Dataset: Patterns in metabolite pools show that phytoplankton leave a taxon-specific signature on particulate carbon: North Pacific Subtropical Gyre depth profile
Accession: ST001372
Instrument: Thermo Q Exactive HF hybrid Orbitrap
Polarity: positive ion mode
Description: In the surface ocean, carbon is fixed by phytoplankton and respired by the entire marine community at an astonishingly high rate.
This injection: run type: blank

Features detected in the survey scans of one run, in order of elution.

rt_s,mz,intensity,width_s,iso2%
1,103.076,2.6e5,4,-
1,141.018,8.4e4,4,-
1,185.190,7.1e4,4,-
1,121.032,6.7e4,2,-
1,185.045,5.5e4,4,-
1,171.174,5.5e4,4,-
1,149.045,6.0e5,4,-
1,186.022,1.2e5,4,-
1,155.143,6.7e4,4,-
2,298.082,3.7e5,4,-
2,299.062,1.8e5,4,-
2,113.024,1.2e5,5,-
2,228.105,9.5e4,37,-
2,241.216,6.6e4,4,-
2,119.086,3.2e5,4,-
2,137.133,1.6e5,4,-
2,97.102,1.4e5,4,-
2,143.143,1.1e5,4,-
2,109.029,1.0e5,4,-
2,148.039,8.7e4,4,-
2,139.039,7.3e4,7,-
2,150.045,6.0e4,4,-
2,117.091,2.3e5,4,-
2,121.101,1.8e5,4,-
2,123.044,1.7e5,4,-
2,105.070,1.7e5,4,-
2,214.126,8.2e4,2,-
2,155.034,7.9e4,4,-
3,170.097,3.0e5,5,-
3,121.065,2.6e5,4,-
3,159.138,2.6e5,4,-
3,187.127,2.2e5,11,-
3,135.081,1.8e5,4,-
3,125.024,1.5e5,5,-
3,163.112,1.1e5,6,-
3,145.122,1.1e5,5,-
3,201.185,7.9e4,4,-
3,131.107,7.3e4,3,-
3,129.018,6.5e4,3,-
3,117.055,6.5e4,13,-
3,133.101,6.3e4,4,-
3,183.175,5.6e4,3,-
3,97.065,4.0e5,4,-
3,142.996,1.6e5,6,-
3,157.050,7.2e4,6,-
3,165.091,5.8e4,4,-
3,171.029,5.1e4,4,-
3,117.070,4.9e4,4,-
3,207.033,2.0e5,2,-
3,133.068,1.6e5,4,-
3,135.117,1.4e5,4,-
3,121.029,8.9e4,5,-
3,147.066,8.2e4,4,-
3,143.034,7.2e4,4,-
3,227.237,7.1e4,4,-
3,121.032,6.3e4,2,-
3,169.050,5.9e4,11,-
3,164.100,5.5e4,3,-
3,213.282,1.7e5,3,-
3,214.902,1.7e5,3,-
3,214.153,1.5e5,1,-
4,267.268,1.2e5,4,-
4,159.024,5.9e4,4,-
4,214.026,5.8e4,2,-
4,137.082,4.8e5,32,-
4,214.115,3.2e5,5,-
4,139.074,2.1e5,1,-
4,154.061,1.8e5,4,-
4,121.065,1.7e5,1,-
4,214.124,1.1e5,3,-
4,165.126,8.3e4,2,-
4,149.096,5.4e4,3,-
4,155.118,5.3e4,5,-
4,100.059,7.4e4,33,-
5,149.082,3.6e5,3,-
5,158.986,3.1e5,1,-
5,141.984,3.1e5,1,-
5,167.093,2.2e5,5,-
5,131.534,1.8e5,1,-
5,135.067,1.1e5,5,-
5,184.043,8.7e4,7,-
6,171.993,5.1e5,11,-
6,138.066,5.0e5,17,-
6,169.978,4.7e5,30,-
6,216.096,3.1e5,9,-
6,165.983,3.0e5,5,-
6,223.989,2.8e5,21,-
6,151.098,2.4e5,1,-
6,200.973,2.1e5,12,-
6,176.554,1.6e5,4,-
6,148.087,1.6e5,13,-
6,236.072,1.5e5,7,-
6,169.109,1.4e5,5,-
6,184.540,9.7e4,5,-
6,193.109,7.1e4,3,-
6,175.535,6.9e4,6,-
6,354.034,6.7e4,2,-
6,194.104,6.0e4,4,-
6,171.088,5.0e4,32,-
6,177.077,5.0e4,3,-
6,143.045,9.3e4,33,-
6,134.072,8.5e4,11,-
6,177.114,6.1e4,5,-
6,166.991,5.6e4,1,-
6,153.102,5.1e4,8,-
7,144.077,3.6e5,19,-
7,155.093,1.7e5,32,-
7,174.954,9.7e4,29,-
7,172.072,8.6e4,32,-
7,183.088,8.5e4,20,-
7,225.098,5.4e4,9,-
7,102.971,5.0e4,3,-
9,97.065,4.3e5,16,-
9,204.098,4.9e4,5,-
9,129.091,5.1e5,14,-
9,101.060,4.3e5,15,-
9,111.081,3.7e5,15,-
9,108.045,8.0e4,17,-
9,177.087,7.3e4,32,-
9,135.044,6.2e4,22,-
9,188.564,5.9e4,5,-
9,93.022,2.5e5,12,-
9,146.093,1.3e5,31,-
9,133.065,6.2e4,16,-
10,143.107,4.7e5,16,-
10,172.957,3.0e5,29,-
10,110.522,2.4e5,6,-
10,161.117,7.5e4,20,-
10,120.024,6.8e4,29,-
11,170.027,5.3e5,2,-
11,180.160,4.0e5,1,-
11,127.076,3.2e5,11,-
11,145.061,3.0e5,32,-
11,130.061,2.1e5,32,-
11,142.061,2.1e5,18,-
11,114.030,1.8e5,3,-
11,131.071,1.6e5,6,-
11,108.056,1.2e5,4,-
11,128.046,1.0e5,4,-
11,135.102,9.3e4,23,-
11,139.062,9.1e4,3,-
11,183.988,8.6e4,4,-
11,185.081,8.1e4,5,-
11,142.159,7.5e4,11,-
11,211.062,6.1e4,4,-
11,167.549,6.0e4,6,-
11,139.050,5.2e4,2,-
11,157.049,4.9e4,5,-
11,156.077,3.0e5,33,-
11,151.098,2.7e5,3,-
11,123.067,1.4e5,3,-
11,165.077,8.2e4,3,-
11,134.064,1.4e5,28,-
11,95.019,9.4e4,11,-
11,157.061,5.4e4,32,-
12,185.115,3.8e5,23,-
12,157.123,2.9e5,18,-
12,141.091,2.8e5,32,-
12,161.096,1.5e5,31,-
12,215.164,1.0e5,21,-
12,99.532,7.7e4,30,-
12,117.091,5.5e4,13,-
12,113.097,4.6e5,14,-
12,151.112,1.5e5,20,-
12,183.988,9.5e4,3,-
12,167.143,6.2e4,30,-
12,97.102,5.7e4,21,-
12,238.130,5.3e4,32,-
12,131.107,5.0e4,13,-
12,144.113,3.7e5,8,-
12,137.025,6.4e4,12,-
13,125.096,4.7e5,16,-
13,95.086,3.6e5,27,-
13,107.086,2.1e5,21,-
13,109.065,1.1e5,18,-
13,146.129,8.3e4,30,-
13,110.080,5.6e4,9,-
13,127.112,3.6e5,20,-
13,139.112,3.0e5,18,-
13,183.081,6.4e4,21,-
13,181.159,5.3e4,29,-
13,109.102,3.6e5,26,-
13,116.017,1.4e5,28,-
13,137.060,1.2e5,32,-
13,204.139,6.5e4,27,-
13,133.101,5.4e4,27,-
14,164.136,4.0e5,31,-
14,123.117,1.5e5,31,-
14,155.143,6.7e4,31,-
14,200.173,6.7e4,30,-
14,100.084,5.5e4,9,-
14,111.117,2.4e5,30,-
14,158.003,7.9e4,29,-
14,176.103,7.1e4,33,-
14,153.128,1.6e5,26,-
14,217.180,9.6e4,29,-
14,183.138,7.5e4,30,-
15,171.138,2.8e5,29,-
15,196.550,6.8e4,30,-
15,167.549,5.7e4,22,-
